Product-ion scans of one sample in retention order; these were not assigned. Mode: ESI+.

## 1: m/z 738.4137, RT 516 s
strong (>30%): 103.076
medium (5-30%): 89.060 91.058 104.079 147.047 147.101 225.043 226.043 237.079 738.411
weak (<5%): 87.045 95.016 115.076 133.086 191.073 227.025 313.114 355.070

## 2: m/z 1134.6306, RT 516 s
strong (>30%): 103.076
medium (5-30%): 104.079 147.047 147.101 207.087 237.079 299.061
weak (<5%): 87.045 89.060 95.016 115.076 117.091 159.101 167.055 181.071 191.073 225.043 251.112

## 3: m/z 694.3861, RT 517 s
strong (>30%): 103.076
medium (5-30%): 104.079 147.047 147.101 207.087 225.043 237.079
weak (<5%): 89.060 91.058 115.076 159.101 191.073 226.043 227.022 249.079 251.112 255.090 694.386

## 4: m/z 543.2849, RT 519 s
strong (>30%): 103.076
medium (5-30%): 89.060 91.058 104.079 147.102 225.043 237.079 238.080 249.079 299.061
weak (<5%): 87.045 95.016 133.086 147.047 223.063 255.090 309.278 359.029

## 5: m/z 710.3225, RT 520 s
strong (>30%): 91.058 103.076 285.009 309.278 355.069 356.070
medium (5-30%): 89.060 133.086 147.101 268.978 286.010 303.020 310.282 357.068 373.080 374.081
weak (<5%): 147.047 287.008

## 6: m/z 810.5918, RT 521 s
strong (>30%): 103.076 147.101
medium (5-30%): 89.060 104.079 117.091 133.086
weak (<5%): 87.045 91.058 95.016 113.060 131.107 147.047 148.105 161.117 177.112 225.043 299.061 447.346

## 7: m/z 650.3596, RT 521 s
strong (>30%): 103.076
medium (5-30%): 147.101 207.087 225.043 237.079 255.090 281.105
weak (<5%): 89.060 91.058 104.079 115.076 147.047 159.101 181.071 226.043 227.022 238.080 251.113

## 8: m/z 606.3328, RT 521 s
strong (>30%): 103.076 147.101
medium (5-30%): 104.079 123.081 181.071 207.087 225.043 237.079 255.089 281.105
weak (<5%): 89.060 91.058 147.047 226.043 227.022 238.079 249.079 251.112

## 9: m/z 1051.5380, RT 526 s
strong (>30%): 103.076 1051.533
medium (5-30%): 89.060 147.102
weak (<5%): 87.045 91.058 95.016 104.079 117.092 133.086 147.047 155.072 165.058 167.057 177.114 225.046 299.066 447.352

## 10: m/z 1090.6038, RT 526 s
strong (>30%): 103.076
medium (5-30%): 89.060 147.101 299.061
weak (<5%): 87.044 95.016 104.079 115.076 117.091 133.086 147.047 167.055 181.071 207.087 225.043 237.079 300.061 385.115

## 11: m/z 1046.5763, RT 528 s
strong (>30%): 103.076
medium (5-30%): 147.101 299.061
weak (<5%): 87.045 89.060 95.016 104.079 115.077 133.086 147.047 167.055 181.071 207.087 225.042 237.079 251.113 300.062 385.117

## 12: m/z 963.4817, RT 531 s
strong (>30%): 103.076 963.479
medium (5-30%): 89.060 147.101
weak (<5%): 87.044 95.016 104.079 117.091 133.086 147.047 148.105 191.073 225.042 285.009 299.062 344.979 359.030 447.345

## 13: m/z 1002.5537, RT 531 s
strong (>30%): 103.076
medium (5-30%): 147.101 299.061
weak (<5%): 87.044 89.060 95.016 104.079 133.086 147.047 167.055 181.071 207.087 225.043 237.079 251.112 300.062 385.116 447.346

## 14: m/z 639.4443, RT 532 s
strong (>30%): 359.204
medium (5-30%): 103.076 360.207 639.444
weak (<5%): 89.060 95.016 141.052 147.101 169.083 185.078 255.231 301.161 309.278 361.209

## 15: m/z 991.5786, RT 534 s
strong (>30%): 103.076 991.586
medium (5-30%): 89.060 95.016 104.079 147.047 147.101 348.180 639.409 813.449 814.452
weak (<5%): 87.044 117.091 133.086 155.070 225.043 621.392 640.408

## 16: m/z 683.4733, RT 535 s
strong (>30%): 403.230
medium (5-30%): 103.074 404.233 683.471
weak (<5%): 87.043 89.059 91.057 95.015 104.079 133.086 141.052 147.047 147.101 213.109 225.043 270.316 345.187 405.235

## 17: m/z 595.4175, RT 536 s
strong (>30%): 315.177
medium (5-30%): 103.076 316.181 595.418
weak (<5%): 89.060 111.042 141.052 255.231 309.278 317.183

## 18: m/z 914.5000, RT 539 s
strong (>30%): 103.076
medium (5-30%): 89.060 147.047 147.101 299.061
weak (<5%): 87.044 91.058 95.016 104.079 133.086 167.055 181.071 207.087 225.043 237.079 300.062 385.116 447.346

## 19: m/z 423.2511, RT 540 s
strong (>30%): 173.011 174.990 177.008 189.006 341.198 359.209 377.219
medium (5-30%): 103.076 116.972 116.986 158.995 187.029 191.004 203.021 360.212 361.204 379.215 395.230

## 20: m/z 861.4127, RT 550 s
strong (>30%): 103.076 861.414
medium (5-30%): 147.102 579.335 580.338
weak (<5%): 87.045 89.060 91.058 95.016 104.079 117.091 133.086 147.047 167.055 191.074 219.076 225.043 299.063

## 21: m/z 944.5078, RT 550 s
strong (>30%): 103.076
medium (5-30%): 89.060 133.086 147.047 147.101 167.055 225.043 299.061
weak (<5%): 87.045 91.058 95.016 104.079 117.091 149.045 191.076 300.062 369.121 447.347

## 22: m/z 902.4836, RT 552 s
strong (>30%): 103.076
medium (5-30%): 89.060 104.079 133.086 147.047 147.101 167.055 299.061 300.062 301.059
weak (<5%): 87.045 91.058 95.016 115.076 117.091 148.105 149.045 225.042

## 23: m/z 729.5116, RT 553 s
strong (>30%): 447.256
medium (5-30%): 103.076 448.259 729.511
weak (<5%): 89.060 91.058 95.016 133.086 141.052 147.047 147.102 169.083 185.078 225.043 389.214 449.262

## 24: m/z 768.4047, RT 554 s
strong (>30%): 103.076
medium (5-30%): 89.060 147.047 147.101 167.055 237.079 299.061
weak (<5%): 87.045 104.079 115.076 117.091 133.086 149.045 191.073 207.087 225.043 300.062 311.097

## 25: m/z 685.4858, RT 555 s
strong (>30%): 403.230
medium (5-30%): 103.076 404.233 685.485
weak (<5%): 89.060 95.016 111.042 133.086 141.052 147.047 147.101 213.110 307.263 309.278 345.188 405.236

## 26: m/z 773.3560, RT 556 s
strong (>30%): 103.076 773.360
medium (5-30%): 147.101 491.282
weak (<5%): 87.045 89.060 91.058 95.016 104.079 133.086 145.068 147.047 167.055 189.094 225.043 285.009 299.061 492.286

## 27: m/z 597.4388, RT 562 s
strong (>30%): 315.178
medium (5-30%): 103.076 316.181 597.433
weak (<5%): 89.060 95.016 111.042 133.086 141.052 147.047 147.101 317.182

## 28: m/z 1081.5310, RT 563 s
strong (>30%): 103.076 255.232 309.278 1081.525
medium (5-30%): 89.060 104.079 147.103 283.263
weak (<5%): 87.045 91.059 95.017 95.087 117.091 133.086 147.047 225.046 255.207 281.247

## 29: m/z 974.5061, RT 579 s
strong (>30%): 103.076
medium (5-30%): 89.060 91.058 133.086 147.047 147.101 167.055 239.095 299.061
weak (<5%): 87.045 95.016 104.079 115.076 117.091 191.073 225.043 237.079 240.096

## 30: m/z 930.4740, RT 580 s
strong (>30%): 103.076
medium (5-30%): 89.060 91.058 147.047 147.101 167.055 239.095 299.061
weak (<5%): 87.045 95.016 104.079 115.075 117.091 133.086 191.073 225.043 237.079 285.009

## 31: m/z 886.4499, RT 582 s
strong (>30%): 103.076
medium (5-30%): 89.060 147.047 147.101 167.055 239.095 299.061
weak (<5%): 87.044 91.058 95.016 104.079 115.075 133.086 159.101 191.073 221.084 225.042 237.079

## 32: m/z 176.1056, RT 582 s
strong (>30%): 82.053 134.071 135.079 176.106
medium (5-30%): 93.045 94.053 95.061 108.068 120.056 122.071 136.074 136.086 137.082 153.089 161.082
weak (<5%): 83.061 97.076 149.082

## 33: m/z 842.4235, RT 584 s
strong (>30%): 103.076
medium (5-30%): 89.060 104.079 147.047 147.101 167.055 237.079 239.095 299.061
weak (<5%): 87.045 91.058 95.016 115.076 159.101 191.073 207.087 225.043 311.097

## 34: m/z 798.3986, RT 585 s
strong (>30%): 103.076
medium (5-30%): 91.058 104.079 147.101 167.055 237.079 239.095 299.061
weak (<5%): 87.045 89.060 115.075 147.047 181.071 191.073 207.087 225.043 285.009 311.097

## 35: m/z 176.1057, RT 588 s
strong (>30%): 82.053 134.071 135.079 176.106
medium (5-30%): 93.045 94.053 95.061 108.069 120.056 122.071 136.085 137.082 153.089 161.082
weak (<5%): 83.061 110.072 136.074 149.082

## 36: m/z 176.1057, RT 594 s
strong (>30%): 82.053 134.071 135.079 176.106
medium (5-30%): 93.045 94.053 95.061 108.068 120.056 122.071 136.074 136.086 153.090 161.082
weak (<5%): 83.061 110.072 137.082 149.082

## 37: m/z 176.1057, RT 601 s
strong (>30%): 82.053 134.071 135.079 176.106
medium (5-30%): 93.045 94.053 95.061 108.068 120.056 122.071 136.085 153.090 161.082
weak (<5%): 83.061 97.076 136.074 137.082 149.082

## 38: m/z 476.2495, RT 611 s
strong (>30%): 155.070 200.237 433.207
medium (5-30%): 111.046 173.081 201.241 217.110 389.187 434.209
weak (<5%): 98.985 103.076 129.056 156.075 173.070 349.212

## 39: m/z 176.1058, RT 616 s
strong (>30%): 82.053 134.071 135.079 176.106
medium (5-30%): 93.045 94.053 95.061 108.068 120.056 122.071 136.074 136.085 153.090 161.082
weak (<5%): 83.061 110.072 137.082 149.082

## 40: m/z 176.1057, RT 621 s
strong (>30%): 82.053 134.071 135.079 176.106
medium (5-30%): 93.045 94.053 95.061 108.068 120.056 122.071 136.074 136.086 137.082 153.089 161.082
weak (<5%): 83.061 110.072 149.082

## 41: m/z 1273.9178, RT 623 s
strong (>30%): 103.076 1273.908
medium (5-30%): 147.101
weak (<5%): 87.045 89.060 95.017 104.079 133.086 147.048 225.043 309.279 344.980 682.802 913.842 991.658 1022.301 1043.777 1081.861

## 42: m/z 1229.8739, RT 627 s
strong (>30%): 103.076 1229.883
medium (5-30%): 147.101
weak (<5%): 87.045 89.060 91.058 95.017 104.079 147.047 148.105 225.045 299.064 309.281 310.282 311.285 447.346 947.632 948.634

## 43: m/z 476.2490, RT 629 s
strong (>30%): 155.070 200.237 433.206
medium (5-30%): 111.046 156.075 173.081 201.241 217.107 389.187 434.209
weak (<5%): 83.050 85.077 116.144 129.057 149.110 187.983 261.135 349.319

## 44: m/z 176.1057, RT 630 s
strong (>30%): 134.071 135.079 176.106
medium (5-30%): 82.053 93.045 94.053 95.061 108.068 120.056 136.074 136.086 153.089 161.082
weak (<5%): 83.061 110.072 122.071 137.082 149.082

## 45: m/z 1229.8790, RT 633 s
strong (>30%): 103.076 1229.883
medium (5-30%): 147.102
weak (<5%): 87.045 87.950 89.061 91.058 95.017 104.080 107.034 147.048 148.107 180.909 309.278 359.036 480.921 947.632 1044.187

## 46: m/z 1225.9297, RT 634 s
strong (>30%): 309.278
medium (5-30%): 95.086 103.076 310.282
weak (<5%): 81.070 83.086 87.045 89.060 93.071 97.102 107.087 109.101 121.103 133.086 147.101 311.285 353.304 447.353

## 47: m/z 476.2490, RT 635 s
strong (>30%): 155.070 200.237 433.207
medium (5-30%): 111.046 156.075 173.081 201.240 217.107 389.188 434.212
weak (<5%): 83.050 102.854 130.160 142.870 268.884 300.350 345.159 401.109

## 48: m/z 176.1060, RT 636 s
strong (>30%): 82.053 134.071 135.079 176.106
medium (5-30%): 93.045 94.053 95.061 108.068 120.056 136.074 136.086 153.090 161.082
weak (<5%): 83.061 110.072 122.071 137.082 149.082

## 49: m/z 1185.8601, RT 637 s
strong (>30%): 103.076 1185.856
medium (5-30%): 147.103
weak (<5%): 87.045 89.061 91.059 95.017 104.080 133.088 147.049 227.025 309.282 310.285 311.291 447.355 903.606 904.608 970.478

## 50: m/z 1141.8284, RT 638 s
strong (>30%): 103.076 1141.830
medium (5-30%): 147.101
weak (<5%): 87.045 89.061 91.059 95.017 104.080 133.087 147.049 225.044 227.023 285.012 309.283 310.285 859.574 860.599 1132.225

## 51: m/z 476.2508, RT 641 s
strong (>30%): 155.070 200.237 433.206
medium (5-30%): 111.045 156.076 173.081 201.244 217.107 389.188 434.219
weak (<5%): 83.050 90.978 97.947 127.076 129.055 261.137 346.664

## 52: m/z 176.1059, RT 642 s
strong (>30%): 134.071 135.079 176.106
medium (5-30%): 82.053 93.045 94.053 95.061 108.068 110.072 120.056 122.071 136.074 136.086 137.082 153.090 161.082
weak (<5%): 109.077 149.082

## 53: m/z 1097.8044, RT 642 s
strong (>30%): 103.076 1097.804
medium (5-30%): 147.101
weak (<5%): 87.045 89.060 91.058 95.017 104.080 117.092 133.087 147.049 167.057 191.075 225.046 285.013 299.066 815.547 816.574

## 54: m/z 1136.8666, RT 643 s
strong (>30%): 309.278
medium (5-30%): 103.076 310.282
weak (<5%): 81.070 83.086 89.060 93.070 95.086 97.102 107.087 109.101 121.101 133.087 135.118 147.103 335.294 353.304 1136.878

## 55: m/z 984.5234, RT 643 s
strong (>30%): 103.076
medium (5-30%): 89.060 95.016 104.079 133.086 147.047 147.101
weak (<5%): 87.045 91.058 117.093 145.070 148.106 167.058 225.043 299.066 309.284 359.034 447.355

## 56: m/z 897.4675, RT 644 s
strong (>30%): 103.076
medium (5-30%): 89.061 95.016 104.079 147.047 147.101 225.043 299.061 309.278
weak (<5%): 87.045 91.058 133.088 148.107 167.056 195.053 291.236 447.355 539.314

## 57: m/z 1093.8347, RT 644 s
strong (>30%): 309.278 310.282
medium (5-30%): 103.076
weak (<5%): 81.070 83.086 89.060 93.071 95.086 97.102 104.080 109.101 121.103 133.086 147.048 147.103 311.285 353.306 1093.839

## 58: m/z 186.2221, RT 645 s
strong (>30%): 186.225
medium (5-30%): 102.129 118.969 119.977 147.069 161.085
weak (<5%): 106.042 116.145 116.953 117.960 120.056 134.964 146.061 146.073 147.081 148.074 159.069 163.967

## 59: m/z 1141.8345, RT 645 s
strong (>30%): 103.076 1141.830
medium (5-30%): 89.061 147.103
weak (<5%): 89.056 95.017 104.080 117.092 133.087 147.049 225.044 299.065 338.724 407.233 859.594 860.590 974.712 1077.047

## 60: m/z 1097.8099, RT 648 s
strong (>30%): 1097.804
medium (5-30%): 103.076
weak (<5%): 89.061 90.978 133.088 147.104 158.966 226.955 329.252 363.203 570.526 687.207 815.567 1038.641 1046.419 1046.680 1073.406 1096.266

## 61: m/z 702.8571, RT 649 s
strong (>30%): 90.977 158.964 226.951
medium (5-30%): 103.076 255.232 294.944 362.926 430.913
weak (<5%): 89.061 227.955 270.314 309.279

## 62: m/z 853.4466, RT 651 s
strong (>30%): 103.076
medium (5-30%): 89.061 90.978 147.049 147.102 225.046 270.320 309.284
weak (<5%): 87.045 91.058 95.017 104.079 133.087 158.966 227.025 319.175 451.257 612.719

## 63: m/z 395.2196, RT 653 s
strong (>30%): 116.972 173.011 174.990 177.008 189.006 203.024 331.178 333.173 349.188 351.184
medium (5-30%): 116.986 131.002 158.995 191.003 191.024 313.167 334.812 367.198

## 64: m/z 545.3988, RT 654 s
strong (>30%): 200.237 270.315
medium (5-30%): 201.241 271.319
weak (<5%): 116.145 200.212

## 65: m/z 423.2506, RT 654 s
strong (>30%): 116.972 173.011 174.990 177.008 189.006 203.021 341.198 359.209 361.205 377.220
medium (5-30%): 116.985 145.016 158.997 176.986 191.003 191.024 360.211 395.231

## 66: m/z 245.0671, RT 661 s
strong (>30%): 114.092 226.893
medium (5-30%): 83.050 111.044 118.968 124.087 155.070 157.086 158.117 159.048 178.987 181.043 190.048 198.221 208.883 235.899 240.874 245.067

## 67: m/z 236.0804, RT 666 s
strong (>30%): 155.070 163.028 213.922 236.080
medium (5-30%): 84.960 111.045 159.069 169.933 173.081 181.038 181.062 183.912 193.097 201.923 203.938 214.085 219.934 231.933

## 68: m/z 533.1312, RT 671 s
strong (>30%): 179.000 267.053 271.026 289.036 377.088 533.131
medium (5-30%): 155.072 245.014 245.050 272.033 290.043 315.052 333.067 336.808 378.099 505.144
weak (<5%): 102.092 160.991

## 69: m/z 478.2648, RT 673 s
strong (>30%): 155.070 433.205 451.744
medium (5-30%): 88.077 109.042 173.082 217.109 245.188 296.834 308.810 326.821 334.811 336.808 373.765 389.187 416.794 429.756 478.270

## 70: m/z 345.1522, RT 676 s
strong (>30%): 345.152
medium (5-30%): 155.070 173.083
weak (<5%): 113.965 131.976 159.971 253.884 305.334 308.813 308.853 322.866 340.370

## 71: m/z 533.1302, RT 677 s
strong (>30%): 179.000 271.026 289.036 377.089 533.131
medium (5-30%): 155.072 245.012 245.050 267.054 290.042 315.057 333.064 359.081 378.095 505.146
weak (<5%): 115.836 139.068 286.693

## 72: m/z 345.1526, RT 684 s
strong (>30%): 345.152
medium (5-30%): 155.072 173.083
weak (<5%): 111.045 147.100 208.886 217.109 317.783 322.868

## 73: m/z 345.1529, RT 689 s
strong (>30%): 345.152
medium (5-30%): 155.071 173.083 322.867
weak (<5%): 111.045 217.109

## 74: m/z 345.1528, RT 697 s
strong (>30%): 345.152
medium (5-30%): 155.072 173.083 322.867
weak (<5%): 106.859 156.076 184.978 187.055 194.811 217.109 256.931 266.875 278.880 294.872 322.830

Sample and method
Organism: Homo sapiens
Mass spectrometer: Q Exactive
Study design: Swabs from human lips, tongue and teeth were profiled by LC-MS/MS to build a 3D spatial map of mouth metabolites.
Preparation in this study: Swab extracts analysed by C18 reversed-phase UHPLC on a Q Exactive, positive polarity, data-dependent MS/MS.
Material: mouth swab
Method: C18 RP-UHPLC, Q Exactive, positive mode
Project: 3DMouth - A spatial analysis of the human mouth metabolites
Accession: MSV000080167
